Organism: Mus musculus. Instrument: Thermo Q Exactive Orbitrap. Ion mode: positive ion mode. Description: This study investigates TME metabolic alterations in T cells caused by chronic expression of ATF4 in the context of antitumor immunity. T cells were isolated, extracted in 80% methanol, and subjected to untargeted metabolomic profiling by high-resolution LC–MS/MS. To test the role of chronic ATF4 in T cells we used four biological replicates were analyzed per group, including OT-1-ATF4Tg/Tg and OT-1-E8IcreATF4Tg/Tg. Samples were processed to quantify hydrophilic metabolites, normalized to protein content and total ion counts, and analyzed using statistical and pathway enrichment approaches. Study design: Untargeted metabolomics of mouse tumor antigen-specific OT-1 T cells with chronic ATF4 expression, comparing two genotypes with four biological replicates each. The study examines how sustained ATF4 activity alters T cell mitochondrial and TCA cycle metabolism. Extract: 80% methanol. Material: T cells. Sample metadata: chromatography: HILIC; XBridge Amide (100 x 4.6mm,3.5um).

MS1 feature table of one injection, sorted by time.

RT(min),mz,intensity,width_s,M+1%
19.73,339.3108,2.6e4,36,-
19.73,210.1121,2.4e4,12,-
19.73,230.1494,2.2e4,55,-
19.73,274.2735,2.1e4,26,-
19.75,201.1595,7.7e4,130,-
19.75,132.0852,6.6e4,34,-
19.78,230.1397,4.7e5,217,-
19.78,146.1591,6.9e4,36,-
19.78,210.1599,2.3e4,40,-
19.78,191.0812,2.3e4,36,-
19.81,194.1174,2.3e5,485,-
19.81,178.1224,1.7e5,192,-
19.81,173.0781,5.7e4,103,-
19.81,217.1041,4.8e4,117,-
19.81,276.1338,2.3e4,31,-
19.84,198.2088,5.4e5,14,-
19.84,256.1750,5.4e4,256,-
19.87,193.0970,2.5e4,127,-
19.90,168.1130,2.6e4,89,-
19.90,210.1234,2.3e4,144,-
19.93,195.1225,2.5e5,243,-
19.93,133.0990,1.0e5,10,-
19.93,170.1595,6.9e4,14,-
19.93,197.0920,2.6e4,17,-
19.93,160.1159,2.3e4,43,-
19.93,197.1646,2.3e4,15,-
19.93,146.0869,2.2e4,19,-
19.95,169.0758,2.4e4,100,-
19.98,84.0574,3.5e4,98,-
20.07,132.0861,4.2e4,12,-
20.07,83.0630,3.3e4,26,-
20.07,132.1426,2.8e4,29,-
20.07,156.1130,2.1e4,55,-
20.13,132.0975,2.1e5,9,-
20.13,133.0990,9.7e4,40,-
20.13,233.0782,3.1e4,98,-
20.13,196.1258,2.6e4,213,-
20.16,156.1493,2.4e4,24,-
20.24,308.2174,7.0e4,22,-
20.24,124.0239,2.7e4,22,-
